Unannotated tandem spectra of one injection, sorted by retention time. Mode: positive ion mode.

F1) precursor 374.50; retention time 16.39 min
357.129 / 100
357.277 / 30
353.210 / 26
257.071 / 23
371.274 / 21
372.310 / 21
149.023 / 21
359.146 / 19
353.135 / 18
351.193 / 16
367.215 / 15
355.145 / 14
370.290 / 12
358.137 / 12
358.279 / 11
193.100 / 11
135.114 / 10
371.163 / 9
191.179 / 9
365.213 / 9
354.237 / 9
352.194 / 8
151.095 / 8
150.024 / 8
369.209 / 8
85.026 / 7
234.184 / 7
105.068 / 7

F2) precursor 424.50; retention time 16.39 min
357.277 / 100
409.143 / 82
407.276 / 44
408.293 / 41
401.220 / 36
415.120 / 36
419.222 / 35
358.280 / 35
195.122 / 34
119.084 / 33
403.232 / 33
409.301 / 32
422.271 / 31
415.254 / 31
410.140 / 30
407.191 / 29
405.245 / 29
418.229 / 28
387.172 / 27
415.203 / 26
417.217 / 26
373.147 / 26
409.228 / 25
411.203 / 24
391.267 / 24
343.070 / 23
406.259 / 23
377.273 / 22

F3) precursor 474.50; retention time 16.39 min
184.073 / 100
104.107 / 22
257.227 / 11
185.075 / 11
341.022 / 9
453.173 / 8
445.119 / 7
311.258 / 6
429.090 / 5
464.299 / 4
447.117 / 4
468.304 / 4
465.279 / 4
86.095 / 4
221.086 / 4
342.018 / 4
463.240 / 4
471.267 / 3
124.998 / 3
461.231 / 3
466.329 / 3
369.123 / 3
141.020 / 3
469.310 / 3
343.073 / 3
465.125 / 3
457.279 / 3
417.238 / 3

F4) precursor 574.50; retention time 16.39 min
337.272 / 100
559.200 / 96
561.285 / 44
560.208 / 43
441.102 / 33
555.292 / 31
338.278 / 29
562.309 / 28
556.268 / 25
563.333 / 25
521.245 / 23
567.306 / 22
553.323 / 21
561.373 / 21
263.235 / 21
561.195 / 20
557.269 / 19
566.370 / 19
565.333 / 18
571.330 / 17
572.382 / 15
155.010 / 14
560.319 / 14
559.312 / 14
283.174 / 14
568.403 / 13
570.306 / 13
425.289 / 13

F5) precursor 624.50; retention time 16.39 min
616.175 / 100
361.272 / 51
603.292 / 51
617.173 / 47
610.178 / 41
355.068 / 33
617.365 / 29
611.184 / 27
612.180 / 22
337.272 / 19
604.291 / 18
614.185 / 16
621.308 / 15
343.075 / 14
615.347 / 14
269.226 / 13
579.292 / 13
619.291 / 13
362.273 / 13
619.199 / 13
619.373 / 12
618.174 / 12
287.232 / 12
618.354 / 11
613.329 / 11
557.155 / 10
221.084 / 10
601.306 / 10

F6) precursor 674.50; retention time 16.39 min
616.175 / 100
659.257 / 93
661.392 / 86
654.134 / 61
443.355 / 52
461.365 / 48
664.362 / 38
617.185 / 37
357.135 / 35
664.168 / 34
662.402 / 33
661.258 / 32
660.277 / 25
444.358 / 23
660.424 / 21
462.366 / 20
429.090 / 20
657.339 / 19
341.158 / 19
517.332 / 19
663.403 / 19
371.222 / 17
465.307 / 17
618.183 / 16
667.357 / 16
672.434 / 15
671.312 / 15
662.153 / 15

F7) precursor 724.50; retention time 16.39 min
705.420 / 100
710.418 / 48
709.414 / 42
708.413 / 34
701.336 / 34
655.134 / 34
343.074 / 28
715.326 / 27
716.326 / 27
707.417 / 26
703.255 / 26
616.180 / 25
722.431 / 25
701.135 / 24
720.323 / 24
711.402 / 24
718.373 / 24
717.337 / 24
713.321 / 23
611.149 / 23
345.076 / 23
184.071 / 21
719.379 / 20
718.522 / 19
357.134 / 19
711.006 / 18
706.414 / 18
341.333 / 17

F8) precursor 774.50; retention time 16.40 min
758.573 / 100
184.075 / 54
759.582 / 43
772.534 / 21
758.220 / 21
760.586 / 20
532.282 / 18
759.212 / 18
761.596 / 13
754.457 / 12
765.368 / 12
751.408 / 12
757.372 / 11
343.075 / 11
760.232 / 10
752.475 / 10
737.435 / 10
769.464 / 10
750.472 / 10
756.535 / 9
764.442 / 9
771.513 / 9
771.393 / 8
770.514 / 8
755.391 / 7
473.206 / 7
762.577 / 7
751.516 / 6

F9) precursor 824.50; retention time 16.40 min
820.519 / 100
821.516 / 92
822.484 / 88
816.549 / 69
817.454 / 62
819.384 / 56
532.277 / 55
816.458 / 53
516.301 / 42
820.417 / 42
805.413 / 38
817.550 / 37
807.482 / 36
804.534 / 35
806.596 / 33
184.070 / 33
808.577 / 31
810.621 / 30
812.518 / 29
815.301 / 27
801.372 / 27
697.204 / 26
822.369 / 26
824.498 / 26
814.562 / 24
763.455 / 24
343.074 / 23
810.283 / 23

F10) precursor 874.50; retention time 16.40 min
532.275 / 100
860.589 / 84
859.474 / 65
865.404 / 51
871.521 / 49
870.941 / 44
869.384 / 43
861.547 / 40
857.380 / 38
853.426 / 38
864.616 / 37
864.401 / 35
858.513 / 35
857.316 / 35
863.477 / 32
856.518 / 31
872.355 / 29
862.597 / 29
856.424 / 29
560.484 / 28
858.405 / 28
343.067 / 28
870.544 / 27
859.284 / 27
850.523 / 26
857.537 / 26
859.573 / 26
854.430 / 26

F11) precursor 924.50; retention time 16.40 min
532.281 / 100
907.461 / 66
917.362 / 42
920.572 / 38
516.306 / 35
921.484 / 35
533.285 / 34
905.479 / 33
534.286 / 32
673.227 / 31
616.180 / 30
907.254 / 30
902.370 / 30
911.368 / 29
884.845 / 27
913.932 / 27
909.268 / 27
908.030 / 27
908.444 / 27
903.037 / 25
906.256 / 24
910.360 / 24
919.417 / 23
908.230 / 23
636.319 / 20
909.418 / 19
921.281 / 18
900.821 / 18

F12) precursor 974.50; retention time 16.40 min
532.281 / 100
966.636 / 55
958.575 / 50
952.263 / 50
967.572 / 49
955.353 / 48
952.485 / 48
533.286 / 46
969.536 / 45
962.390 / 44
957.436 / 43
972.563 / 42
702.339 / 39
616.190 / 38
960.517 / 37
954.168 / 36
959.635 / 35
617.176 / 34
968.692 / 33
900.219 / 32
965.332 / 32
970.457 / 32
966.509 / 30
963.539 / 30
697.224 / 30
647.212 / 29
654.114 / 27
965.548 / 27

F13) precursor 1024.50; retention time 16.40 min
616.181 / 100
532.283 / 100
1019.510 / 74
702.333 / 72
1015.377 / 69
1009.500 / 68
1003.485 / 63
1012.413 / 62
416.209 / 57
1011.486 / 57
1015.234 / 55
1007.232 / 55
534.274 / 55
1022.638 / 55
1014.534 / 55
1001.315 / 54
1016.394 / 51
1021.414 / 50
1010.516 / 48
617.178 / 46
1006.485 / 45
1005.598 / 45
1004.371 / 45
1002.940 / 45
1018.546 / 41
1016.542 / 41
1016.718 / 41
1022.877 / 41

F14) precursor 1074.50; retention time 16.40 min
532.276 / 100
1052.971 / 59
1063.497 / 57
416.212 / 54
1070.713 / 53
1059.555 / 53
1063.336 / 53
1069.576 / 49
1066.525 / 45
343.068 / 44
1071.541 / 43
1068.512 / 43
1064.606 / 43
559.192 / 41
1072.559 / 41
1055.615 / 39
1060.552 / 37
1057.608 / 36
1051.575 / 36
1050.468 / 36
533.282 / 36
1068.426 / 33
1065.493 / 33
1063.898 / 33
1058.443 / 32
1053.552 / 32
516.298 / 31
1072.922 / 31

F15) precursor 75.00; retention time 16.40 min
59.049 / 100
60.048 / 19
69.044 / 16
61.035 / 14
72.078 / 10
53.001 / 9
60.080 / 7
65.040 / 7
54.044 / 7
58.065 / 5
58.035 / 5
70.063 / 4
57.053 / 3
67.053 / 2
57.034 / 2

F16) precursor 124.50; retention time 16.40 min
118.085 / 100
58.064 / 60
59.048 / 32
59.071 / 17
121.027 / 15
65.037 / 14
93.057 / 14
73.064 / 13
109.008 / 12
77.039 / 10
122.094 / 10
67.050 / 10
91.053 / 9
81.070 / 8
114.089 / 8
90.049 / 7
100.111 / 7
58.028 / 7
72.079 / 7
119.088 / 7
108.071 / 6
106.058 / 6
122.040 / 6
84.041 / 5
107.074 / 5
60.052 / 5
105.065 / 5
92.054 / 4

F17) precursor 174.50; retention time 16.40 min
149.023 / 100
158.156 / 91
135.043 / 44
121.027 / 31
170.094 / 29
151.098 / 26
163.039 / 26
171.147 / 26
159.092 / 26
162.118 / 22
107.048 / 21
133.064 / 21
131.081 / 20
155.084 / 20
77.038 / 19
158.101 / 19
163.121 / 19
93.062 / 18
135.101 / 18
161.103 / 17
117.058 / 17
107.079 / 17
159.161 / 16
89.057 / 15
167.070 / 15
102.087 / 15
156.085 / 14
115.055 / 14

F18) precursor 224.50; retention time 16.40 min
205.160 / 100
149.023 / 95
220.183 / 44
121.065 / 39
159.068 / 37
77.038 / 32
165.058 / 31
219.175 / 29
91.055 / 27
163.042 / 27
195.131 / 25
93.070 / 24
207.163 / 24
214.250 / 24
145.102 / 23
217.109 / 23
206.164 / 20
73.066 / 20
69.070 / 19
197.092 / 18
95.087 / 17
79.054 / 16
191.180 / 16
147.116 / 16
158.030 / 16
203.143 / 16
141.002 / 16
222.116 / 15

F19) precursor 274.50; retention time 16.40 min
149.023 / 100
150.026 / 12
256.298 / 10
205.085 / 7
57.069 / 4
121.029 / 4
253.181 / 3
133.097 / 3
269.138 / 3
258.173 / 3
270.276 / 2
257.227 / 2
147.117 / 2
257.307 / 2
255.175 / 2
201.044 / 2

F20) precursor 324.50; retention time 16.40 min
185.080 / 100
129.018 / 69
217.106 / 55
319.172 / 52
143.033 / 35
277.212 / 30
259.151 / 28
167.033 / 25
312.326 / 23
315.177 / 19
186.083 / 17
317.111 / 15
293.212 / 14
314.339 / 14
287.196 / 14
139.002 / 13
312.229 / 13
309.205 / 13
304.303 / 13
302.292 / 13
111.006 / 12
279.231 / 12
112.896 / 11
291.207 / 11
295.226 / 10
321.202 / 10
241.102 / 10
225.095 / 10

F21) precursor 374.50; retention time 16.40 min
357.129 / 100
357.278 / 62
149.023 / 34
371.274 / 32
359.144 / 30
353.204 / 29
257.074 / 29
358.282 / 25
371.164 / 22
351.202 / 21
372.311 / 19
135.116 / 18
358.138 / 16
355.219 / 15
367.186 / 14
365.169 / 13
191.180 / 13
267.003 / 13
370.293 / 12
147.116 / 12
353.137 / 12
327.229 / 11
151.097 / 11
355.068 / 10
199.926 / 10
339.270 / 10
234.184 / 10
193.108 / 10

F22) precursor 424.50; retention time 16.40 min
357.279 / 100
409.146 / 64
408.290 / 52
409.311 / 45
343.075 / 38
407.279 / 33
119.086 / 31
415.122 / 31
419.227 / 30
373.161 / 29
409.248 / 29
413.274 / 27
358.280 / 26
411.141 / 25
410.141 / 25
377.266 / 24
273.070 / 24
403.234 / 24
417.240 / 23
221.086 / 23
112.897 / 22
407.222 / 22
422.255 / 21
389.277 / 21
411.323 / 20
420.326 / 20
239.177 / 19
416.133 / 19

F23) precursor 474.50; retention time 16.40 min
184.073 / 100
104.107 / 26
257.227 / 12
453.173 / 10
445.120 / 10
185.076 / 8
429.087 / 8
311.256 / 7
341.020 / 7
457.257 / 6
463.239 / 6
468.297 / 6
430.091 / 5
452.317 / 5
469.296 / 5
465.310 / 5
467.290 / 5
466.308 / 4
86.097 / 4
464.312 / 4
124.998 / 4
295.105 / 4
465.136 / 4
221.086 / 4
147.063 / 4
453.267 / 4
447.119 / 4
343.019 / 4

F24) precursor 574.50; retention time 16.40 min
559.201 / 100
337.276 / 99
561.287 / 55
560.205 / 40
555.311 / 32
553.269 / 26
563.333 / 26
557.262 / 25
562.301 / 22
556.286 / 22
564.334 / 21
338.281 / 20
551.321 / 19
441.100 / 19
559.310 / 18
552.421 / 17
561.345 / 17
569.294 / 17
561.216 / 17
552.308 / 16
535.383 / 14
553.406 / 14
464.287 / 14
283.172 / 13
558.295 / 13
566.376 / 13
565.312 / 12
572.380 / 12

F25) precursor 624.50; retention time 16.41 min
616.176 / 100
617.182 / 49
361.274 / 33
603.295 / 32
610.186 / 31
355.067 / 26
617.362 / 23
557.163 / 22
611.185 / 21
337.272 / 19
621.307 / 18
612.183 / 15
579.293 / 14
614.183 / 13
604.306 / 12
362.279 / 10
618.182 / 10
597.315 / 10
615.336 / 10
287.238 / 9
618.370 / 9
613.324 / 8
269.226 / 8
558.171 / 8
622.310 / 8
356.077 / 7
155.009 / 7
343.075 / 7

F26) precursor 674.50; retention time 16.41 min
616.179 / 100
659.261 / 68
674.502 / 64
661.393 / 58
654.135 / 50
461.363 / 44
617.186 / 38
443.350 / 36
660.262 / 32
357.132 / 32
662.397 / 29
661.253 / 27
657.300 / 23
655.350 / 23
618.184 / 21
655.135 / 20
662.231 / 19
610.140 / 17
462.370 / 15
664.345 / 15
429.090 / 15
667.353 / 14
341.163 / 14
444.359 / 14
670.425 / 13
517.329 / 13
667.301 / 13
664.159 / 13

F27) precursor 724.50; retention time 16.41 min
705.413 / 100
710.420 / 49
655.138 / 41
706.422 / 40
709.430 / 36
343.078 / 33
701.385 / 32
715.353 / 21
722.435 / 21
611.150 / 21
711.432 / 20
527.188 / 19
716.411 / 17
616.184 / 17
717.231 / 17
711.359 / 16
712.446 / 16
708.427 / 16
713.451 / 16
184.074 / 15
714.441 / 15
704.440 / 15
702.243 / 14
631.195 / 13
701.156 / 13
702.130 / 13
704.305 / 13
719.381 / 13

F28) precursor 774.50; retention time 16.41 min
758.574 / 100
184.073 / 64
759.573 / 63
760.588 / 36
759.215 / 24
772.542 / 23
769.424 / 20
758.218 / 16
763.452 / 15
532.274 / 13
737.477 / 11
757.397 / 11
761.402 / 11
752.473 / 11
771.510 / 11
760.224 / 11
765.384 / 11
770.521 / 10
754.427 / 10
768.511 / 9
755.411 / 9
751.472 / 9
757.570 / 8
754.532 / 8
766.421 / 8
768.587 / 7
761.604 / 7
767.289 / 7

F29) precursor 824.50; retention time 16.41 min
820.522 / 100
532.275 / 88
820.437 / 68
816.571 / 57
806.570 / 56
821.518 / 50
808.571 / 42
822.522 / 38
809.543 / 36
804.452 / 35
816.469 / 30
819.479 / 30
815.456 / 29
822.423 / 28
822.307 / 27
805.466 / 27
815.307 / 25
817.553 / 25
533.293 / 25
616.180 / 24
811.379 / 21
803.415 / 20
819.376 / 20
809.427 / 20
818.570 / 20
809.296 / 20
807.564 / 20
808.451 / 19

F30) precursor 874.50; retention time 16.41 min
532.278 / 100
860.582 / 98
866.439 / 73
863.497 / 71
855.511 / 69
616.180 / 65
864.400 / 58
516.304 / 56
857.415 / 54
868.432 / 54
852.448 / 50
861.567 / 47
856.516 / 45
864.618 / 44
869.474 / 43
857.551 / 43
601.125 / 41
863.412 / 40
865.567 / 38
866.361 / 36
547.319 / 36
257.226 / 33
872.380 / 33
852.340 / 32
853.034 / 32
870.461 / 31
869.394 / 29
861.620 / 29

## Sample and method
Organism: Homo sapiens
MS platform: TripleTOF 5600+
This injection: method: SWATH positive mode; clinical group: NASH without carcinoma; material: serum
Data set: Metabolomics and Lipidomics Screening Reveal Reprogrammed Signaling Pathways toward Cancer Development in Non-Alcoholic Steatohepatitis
